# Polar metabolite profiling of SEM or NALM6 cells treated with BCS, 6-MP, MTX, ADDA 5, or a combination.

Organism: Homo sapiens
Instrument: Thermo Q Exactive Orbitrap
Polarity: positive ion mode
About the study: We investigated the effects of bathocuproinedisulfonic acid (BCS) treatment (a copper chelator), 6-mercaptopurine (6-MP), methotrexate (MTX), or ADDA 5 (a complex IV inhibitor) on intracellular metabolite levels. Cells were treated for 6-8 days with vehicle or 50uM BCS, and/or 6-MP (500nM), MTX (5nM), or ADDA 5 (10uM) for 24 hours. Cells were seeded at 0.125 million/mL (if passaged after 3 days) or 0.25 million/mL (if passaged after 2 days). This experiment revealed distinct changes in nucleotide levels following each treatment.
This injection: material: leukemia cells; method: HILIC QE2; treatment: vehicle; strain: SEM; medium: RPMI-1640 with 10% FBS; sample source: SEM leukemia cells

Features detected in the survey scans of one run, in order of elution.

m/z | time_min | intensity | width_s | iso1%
119.081 | 0.92 | 1.2e6 | 5 | -
87.055 | 0.92 | 9.9e5 | 15 | -
101.035 | 0.92 | 9.4e5 | 11 | -
113.107 | 0.92 | 3.1e5 | 12 | -
89.071 | 0.92 | 2.7e5 | 21 | -
97.076 | 0.95 | 1.6e6 | 12 | 5
115.050 | 0.95 | 8.7e5 | 11 | -
115.087 | 0.95 | 7.3e5 | 12 | -
124.082 | 0.97 | 1.7e6 | 30 | -
124.097 | 0.97 | 2.5e5 | 17 | -
94.052 | 0.97 | 1.6e5 | 6 | -
277.199 | 0.97 | 1.5e5 | 69 | -
99.079 | 1.00 | 1.4e6 | 5 | -
98.068 | 1.00 | 3.3e5 | 8 | -
98.075 | 1.00 | 3.1e5 | 15 | -
180.077 | 1.07 | 1.4e5 | 21 | -
90.091 | 1.07 | 1.2e5 | 12 | -
103.050 | 1.10 | 1.4e5 | 32 | -
126.093 | 1.12 | 4.0e5 | 6 | -
100.112 | 1.15 | 5.3e5 | 12 | -
120.066 | 1.15 | 5.3e5 | 11 | -
244.190 | 1.15 | 4.2e5 | 11 | -
104.071 | 1.15 | 2.6e5 | 33 | -
172.133 | 1.15 | 2.6e5 | 11 | -
239.148 | 1.15 | 1.8e5 | 21 | -
229.199 | 1.15 | 1.8e5 | 17 | -
148.050 | 1.15 | 1.3e5 | 12 | -
124.097 | 1.20 | 1.9e5 | 8 | -
124.083 | 1.22 | 1.3e6 | 8 | -
221.114 | 1.22 | 1.2e5 | 47 | -
76.039 | 1.25 | 1.5e6 | 11 | -
115.050 | 1.25 | 1.4e6 | 6 | -
102.074 | 1.25 | 5.8e5 | 11 | -
94.052 | 1.25 | 1.6e5 | 33 | -
231.135 | 1.27 | 4.7e5 | 14 | -
191.129 | 1.27 | 2.0e5 | 9 | -
193.128 | 1.27 | 1.9e5 | 14 | -
147.066 | 1.27 | 1.9e5 | 15 | -
272.161 | 1.27 | 1.6e5 | 33 | -
236.150 | 1.27 | 1.4e5 | 14 | -
